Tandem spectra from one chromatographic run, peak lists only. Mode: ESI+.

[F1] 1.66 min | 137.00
M, 5 to 20%: 116.91 / 120.00 / 133.98 / 134.94. S, 20 to 50%: 90.48 / 99.49 / 108.00 / 108.49 / 117.50 / 125.01 / 127.52. VS, over 50%: 97.99 / 107.00 / 116.01.

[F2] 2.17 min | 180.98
M, 5 to 20%: 97.97 / 103.00 / 128.97 / 141.00 / 141.96 / 143.98 / 147.08 / 155.00 / 159.97 / 181.09 / 181.16. S, 20 to 50%: 102.01 / 162.97. VS, over 50%: 101.00.

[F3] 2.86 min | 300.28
W, up to 5%: 74.92 / 141.16 / 171.13 / 209.15 / 220.94 / 223.09 / 235.16 / 260.99 / 263.73 / 291.77 / 299.95 / 300.14. M, 5 to 20%: 140.14. VS, over 50%: 300.28.

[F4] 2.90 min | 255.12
M, 5 to 20%: 52.35 / 155.06 / 159.12 / 178.94 / 194.12 / 206.08 / 207.17 / 216.93 / 237.11 / 243.63 / 252.63 / 254.97. S, 20 to 50%: 179.10. VS, over 50%: 255.12.

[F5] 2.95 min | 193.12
M, 5 to 20%: 49.05 / 119.09 / 124.56 / 133.96 / 136.09 / 140.57 / 141.06 / 151.01 / 154.98 / 162.05 / 163.07 / 166.99 / 172.08. VS, over 50%: 193.12.

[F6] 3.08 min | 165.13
M, 5 to 20%: 109.04 / 109.06 / 122.05 / 123.00 / 123.56 / 125.98 / 135.02 / 137.14 / 139.05 / 139.99 / 162.07 / 165.10. S, 20 to 50%: 95.05. VS, over 50%: 165.13.

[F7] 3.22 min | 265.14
W, up to 5%: 152.95. M, 5 to 20%: 95.09 / 166.97 / 194.92 / 195.14 / 199.04 / 203.10 / 205.02 / 225.05 / 226.10 / 247.14 / 263.12 / 263.16. VS, over 50%: 265.14.

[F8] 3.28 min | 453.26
M, 5 to 20%: 139.12 / 193.01 / 203.10 / 234.90 / 255.13 / 314.89 / 332.33 / 349.31 / 360.67 / 376.97 / 410.64 / 414.86. S, 20 to 50%: 274.15. VS, over 50%: 273.14.

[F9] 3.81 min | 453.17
W, up to 5%: 370.87 / 390.91. M, 5 to 20%: 161.06 / 195.12 / 235.14 / 239.06 / 342.23 / 345.12 / 363.96 / 375.07 / 388.93 / 389.89 / 451.22. VS, over 50%: 453.17.

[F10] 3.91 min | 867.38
M, 5 to 20%: 235.06 / 437.20 / 453.25 / 453.66 / 455.17 / 646.75 / 665.50 / 680.18 / 730.70 / 734.92 / 784.71 / 795.25. S, 20 to 50%: 454.17. VS, over 50%: 453.17.

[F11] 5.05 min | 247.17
M, 5 to 20%: 106.08 / 145.06 / 151.11 / 195.11 / 200.94 / 203.97 / 214.12 / 215.09 / 229.16 / 229.22 / 238.45 / 247.14. S, 20 to 50%: 135.05. VS, over 50%: 247.17.

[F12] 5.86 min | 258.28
M, 5 to 20%: 140.15 / 154.12 / 175.11 / 179.99 / 180.98 / 197.97 / 198.93 / 202.12 / 205.09 / 216.18 / 254.42 / 256.30 / 257.95. VS, over 50%: 258.28.

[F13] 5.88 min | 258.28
M, 5 to 20%: 135.08 / 135.12 / 165.17 / 197.97 / 208.39 / 218.93 / 236.95 / 245.59 / 248.08 / 256.20 / 256.26 / 257.95. S, 20 to 50%: 256.30. VS, over 50%: 258.28.

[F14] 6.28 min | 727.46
M, 5 to 20%: 158.96 / 166.92 / 174.11 / 219.13 / 226.95 / 227.11 / 311.16 / 313.17 / 495.78 / 584.79 / 601.32 / 671.72 / 723.50. VS, over 50%: 727.46.

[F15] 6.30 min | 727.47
W, up to 5%: 226.95 / 287.15 / 293.17 / 301.14 / 344.90 / 391.14 / 417.06 / 541.14 / 587.32 / 628.36 / 660.73 / 671.24 / 723.52. VS, over 50%: 727.46.

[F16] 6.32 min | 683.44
W, up to 5%: 45.41 / 220.94 / 347.19 / 349.18 / 357.26 / 463.82 / 502.63 / 503.83 / 549.79 / 562.45 / 617.21 / 626.25 / 683.22. VS, over 50%: 683.43.

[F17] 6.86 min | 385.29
M, 5 to 20%: 161.10 / 191.14 / 242.82 / 286.31 / 289.93 / 292.90 / 309.87 / 330.10 / 354.11 / 355.11 / 367.23 / 385.18 / 385.26. VS, over 50%: 385.29.

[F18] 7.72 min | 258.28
M, 5 to 20%: 170.01 / 179.52 / 179.96 / 201.16 / 209.00 / 215.18 / 219.10 / 220.18 / 228.06 / 232.02 / 232.94 / 242.29. S, 20 to 50%: 256.26. VS, over 50%: 258.28.

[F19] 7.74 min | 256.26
W, up to 5%: 145.12 / 153.05 / 158.15 / 161.10 / 177.13 / 179.10 / 184.09 / 188.98 / 191.18 / 214.02 / 214.92 / 254.64. M, 5 to 20%: 178.99. VS, over 50%: 256.26.

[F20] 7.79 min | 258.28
M, 5 to 20%: 119.10 / 135.05 / 145.17 / 177.12 / 188.98 / 197.03 / 218.88 / 225.12 / 225.45 / 226.44 / 228.09 / 236.95. VS, over 50%: 256.26 / 258.28.

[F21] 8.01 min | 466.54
M, 5 to 20%: 135.05 / 140.12 / 153.04 / 162.10 / 213.13 / 239.14 / 331.00 / 338.08 / 353.27 / 366.05 / 391.86 / 432.89 / 443.24. VS, over 50%: 466.54.

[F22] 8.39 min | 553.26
W, up to 5%: 221.10 / 270.27 / 288.93 / 336.16 / 384.02 / 481.84 / 492.83 / 504.85 / 535.76. M, 5 to 20%: 160.03 / 290.89 / 419.18 / 551.29. VS, over 50%: 553.26.

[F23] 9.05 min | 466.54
W, up to 5%: 128.96 / 184.88 / 225.98 / 259.19 / 329.85 / 330.92 / 344.82 / 385.28 / 398.95 / 404.82 / 422.83 / 430.27 / 463.27. VS, over 50%: 466.53.

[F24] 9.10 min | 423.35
W, up to 5%: 180.09 / 259.24 / 313.48 / 325.00. M, 5 to 20%: 111.08 / 226.95 / 258.32 / 259.67 / 288.92 / 289.17 / 333.44 / 421.22 / 423.41. VS, over 50%: 423.34.

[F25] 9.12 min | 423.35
W, up to 5%: 133.98 / 148.96 / 149.13 / 158.96 / 217.16 / 290.92 / 311.19 / 328.10 / 421.27 / 423.18 / 423.24 / 423.28. M, 5 to 20%: 288.92. VS, over 50%: 423.34.

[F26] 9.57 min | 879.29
W, up to 5%: 272.96. M, 5 to 20%: 106.95 / 172.11 / 174.11 / 226.95 / 286.04 / 471.24 / 472.10 / 474.11 / 475.10 / 476.11 / 816.01. VS, over 50%: 471.11 / 473.10.

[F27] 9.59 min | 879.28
M, 5 to 20%: 116.05 / 172.12 / 192.06 / 226.94 / 248.58 / 393.28 / 441.11 / 474.10 / 475.10 / 551.50 / 796.20. S, 20 to 50%: 472.10. VS, over 50%: 471.10 / 473.10.

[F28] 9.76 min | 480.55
W, up to 5%: 226.96 / 228.27 / 342.78 / 362.92 / 385.21 / 416.79 / 476.33 / 480.32. M, 5 to 20%: 140.97 / 164.10 / 274.95 / 352.89 / 472.41. VS, over 50%: 480.55.

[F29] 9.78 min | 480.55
M, 5 to 20%: 199.10 / 228.23 / 249.13 / 264.13 / 288.92 / 326.94 / 341.24 / 378.22 / 378.95 / 409.21 / 419.23 / 441.75 / 480.63. VS, over 50%: 480.55.

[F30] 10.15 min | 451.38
W, up to 5%: 203.87 / 226.95 / 237.11 / 242.21 / 270.98 / 309.16 / 319.01 / 381.31 / 413.26 / 449.24 / 451.32 / 451.45 / 451.65. VS, over 50%: 451.38.

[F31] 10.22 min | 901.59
M, 5 to 20%: 560.24 / 573.25 / 578.28 / 591.25 / 605.28 / 625.29. S, 20 to 50%: 561.25 / 562.25 / 563.26 / 622.28 / 624.29 / 839.55. VS, over 50%: 623.28 / 901.58.

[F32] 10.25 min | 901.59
W, up to 5%: 430.90. M, 5 to 20%: 226.95 / 362.93 / 560.24 / 562.25 / 563.26 / 573.25 / 622.28 / 625.29 / 702.85. S, 20 to 50%: 561.25 / 623.28 / 624.29. VS, over 50%: 901.58.

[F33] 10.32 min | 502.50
M, 5 to 20%: 226.95 / 227.96 / 232.93 / 277.15 / 298.93 / 320.86 / 388.85 / 434.88 / 440.80 / 499.36 / 500.50 / 502.35. S, 20 to 50%: 184.89. VS, over 50%: 502.49.

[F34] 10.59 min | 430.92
M, 5 to 20%: 184.89 / 227.96 / 228.96 / 294.94 / 297.09 / 304.09 / 320.86 / 362.93 / 428.24 / 428.32 / 428.41 / 429.32. S, 20 to 50%: 158.97. VS, over 50%: 226.95.

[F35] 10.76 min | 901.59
M, 5 to 20%: 158.96 / 498.90 / 560.24 / 566.89 / 634.88 / 702.87. S, 20 to 50%: 226.95 / 362.92 / 480.55 / 561.25 / 622.28 / 623.28 / 624.29. VS, over 50%: 901.58.

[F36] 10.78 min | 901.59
M, 5 to 20%: 481.55 / 561.25 / 566.89 / 622.28 / 624.29 / 770.85 / 898.57. S, 20 to 50%: 226.95 / 430.91 / 480.55 / 563.26 / 634.88. VS, over 50%: 623.29 / 901.58.

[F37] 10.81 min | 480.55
W, up to 5%: 175.95 / 212.20 / 226.95 / 227.96 / 228.26 / 238.91 / 256.29 / 338.38 / 439.13 / 441.12 / 442.30 / 480.36. M, 5 to 20%: 441.30. VS, over 50%: 480.55.

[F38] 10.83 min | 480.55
W, up to 5%: 226.95 / 243.94 / 256.29 / 268.30 / 364.94 / 371.19 / 422.23 / 439.14 / 440.13 / 441.13 / 480.25. M, 5 to 20%: 442.30. S, 20 to 50%: 441.30. VS, over 50%: 480.55.

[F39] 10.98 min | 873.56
M, 5 to 20%: 158.96 / 430.91 / 461.19 / 536.24 / 537.24 / 566.89 / 594.24 / 596.26 / 869.65 / 873.66. S, 20 to 50%: 595.25. VS, over 50%: 226.95 / 535.23 / 873.55.

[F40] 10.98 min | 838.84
M, 5 to 20%: 288.14 / 294.93 / 362.92 / 498.90 / 566.88 / 567.89 / 634.87 / 702.87 / 770.85 / 838.55 / 838.85. S, 20 to 50%: 158.96 / 430.91. VS, over 50%: 226.95.

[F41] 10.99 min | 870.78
M, 5 to 20%: 158.96 / 352.81 / 362.92 / 430.91 / 593.27 / 634.87 / 867.59. S, 20 to 50%: 536.23 / 566.88 / 594.25 / 596.26. VS, over 50%: 226.95 / 535.24 / 595.25.

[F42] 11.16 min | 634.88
M, 5 to 20%: 140.79 / 160.96 / 192.14 / 227.07 / 228.95 / 306.54 / 336.97 / 364.94 / 498.91 / 570.47. S, 20 to 50%: 158.96. VS, over 50%: 226.95 / 362.92 / 430.91.

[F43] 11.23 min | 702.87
M, 5 to 20%: 119.08 / 156.66 / 294.94 / 364.91 / 431.91 / 569.47 / 634.85 / 699.74. S, 20 to 50%: 158.96 / 362.92 / 498.90 / 566.89. VS, over 50%: 226.95 / 430.91.

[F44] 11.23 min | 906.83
M, 5 to 20%: 227.95 / 227.99 / 362.92 / 498.90 / 566.88 / 625.29 / 634.88 / 770.86 / 902.55 / 903.59. S, 20 to 50%: 158.97 / 430.91 / 702.87. VS, over 50%: 226.95.

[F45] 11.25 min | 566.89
M, 5 to 20%: 282.32 / 294.94 / 343.26 / 363.93 / 363.96 / 364.94 / 430.97 / 466.53 / 533.32 / 566.61. S, 20 to 50%: 158.96 / 430.92. VS, over 50%: 226.95 / 362.93.

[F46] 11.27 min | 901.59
M, 5 to 20%: 362.93 / 515.23 / 574.25 / 624.29 / 762.81 / 899.76. S, 20 to 50%: 430.92 / 561.25 / 622.28 / 634.88 / 702.87. VS, over 50%: 226.95 / 623.29 / 901.59.

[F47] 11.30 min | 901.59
M, 5 to 20%: 362.93 / 498.90 / 561.26 / 563.27 / 566.89 / 622.28 / 624.29 / 634.87 / 770.86. S, 20 to 50%: 158.97 / 430.92 / 623.29. VS, over 50%: 226.95 / 901.58.

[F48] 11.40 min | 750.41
W, up to 5%: 226.95 / 494.55 / 653.32 / 694.35 / 713.39 / 746.63 / 746.86 / 747.86. M, 5 to 20%: 693.35 / 750.41. S, 20 to 50%: 711.38 / 712.38. VS, over 50%: 709.38 / 710.38.

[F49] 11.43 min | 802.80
M, 5 to 20%: 123.69 / 147.00 / 163.03 / 189.53 / 284.85 / 430.92 / 527.08 / 535.58 / 566.89. S, 20 to 50%: 158.97 / 362.93 / 498.90 / 634.88. VS, over 50%: 226.95.

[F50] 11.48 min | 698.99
M, 5 to 20%: 270.98 / 363.93 / 404.40 / 441.30 / 498.90 / 633.42 / 634.87 / 698.62. S, 20 to 50%: 158.96 / 362.92 / 566.88 / 698.98. VS, over 50%: 226.95 / 430.91.

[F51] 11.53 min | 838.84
M, 5 to 20%: 158.96 / 189.60 / 291.22 / 294.94 / 362.92 / 430.91 / 498.89 / 566.88 / 567.88 / 634.87 / 770.85 / 838.87. S, 20 to 50%: 702.86. VS, over 50%: 226.95.

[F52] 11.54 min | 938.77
M, 5 to 20%: 158.96 / 227.95 / 430.91 / 431.92 / 510.79 / 618.39 / 702.86 / 866.24. S, 20 to 50%: 294.94 / 362.93 / 498.90 / 522.60 / 523.60. VS, over 50%: 226.95.

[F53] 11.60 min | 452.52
W, up to 5%: 188.93 / 188.98 / 252.88 / 263.17 / 385.18 / 411.00 / 430.92 / 450.85 / 450.99 / 452.46. M, 5 to 20%: 187.03 / 226.94 / 259.03. VS, over 50%: 452.52.

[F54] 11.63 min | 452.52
W, up to 5%: 200.24 / 219.10 / 226.95 / 248.87 / 250.88 / 261.02 / 268.82 / 278.26 / 283.32 / 413.26 / 432.72 / 450.24 / 452.29. VS, over 50%: 452.52.

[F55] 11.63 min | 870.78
M, 5 to 20%: 227.95 / 291.19 / 444.06 / 494.57 / 498.90 / 566.88 / 592.26 / 634.87 / 805.28 / 867.56. S, 20 to 50%: 158.96 / 362.92. VS, over 50%: 226.95 / 430.91.

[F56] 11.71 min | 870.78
M, 5 to 20%: 158.96 / 227.96 / 297.00 / 362.93 / 430.91 / 498.90 / 593.27 / 595.25 / 634.86 / 703.87 / 770.85 / 868.71. S, 20 to 50%: 566.89. VS, over 50%: 226.95.

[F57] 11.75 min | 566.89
W, up to 5%: 563.36. M, 5 to 20%: 90.98 / 227.96 / 282.32 / 363.93 / 364.94 / 431.92 / 498.91 / 566.63. S, 20 to 50%: 158.96 / 294.94. VS, over 50%: 226.95 / 362.93 / 430.91.

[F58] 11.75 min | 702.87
M, 5 to 20%: 226.56 / 227.95 / 363.92 / 431.92 / 448.16 / 566.90 / 631.18 / 634.88 / 702.86. S, 20 to 50%: 158.97 / 362.93 / 498.90. VS, over 50%: 226.95 / 430.91.

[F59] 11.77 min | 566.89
M, 5 to 20%: 157.14 / 158.96 / 228.96 / 343.99 / 363.93 / 498.90 / 502.37 / 548.64 / 564.32. S, 20 to 50%: 294.94 / 566.62. VS, over 50%: 226.95 / 362.93 / 430.92.

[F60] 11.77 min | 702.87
M, 5 to 20%: 164.92 / 227.96 / 294.94 / 423.33 / 431.91 / 567.89 / 702.54 / 702.87. S, 20 to 50%: 158.96 / 362.92 / 498.90 / 566.89. VS, over 50%: 226.95 / 430.92.

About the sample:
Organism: Cyanobacteria
Mass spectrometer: maXis
Preparation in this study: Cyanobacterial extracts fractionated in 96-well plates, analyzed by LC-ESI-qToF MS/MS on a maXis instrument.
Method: LC-ESI-qToF MS/MS, maXis
Project: Cyanobacteria
MassIVE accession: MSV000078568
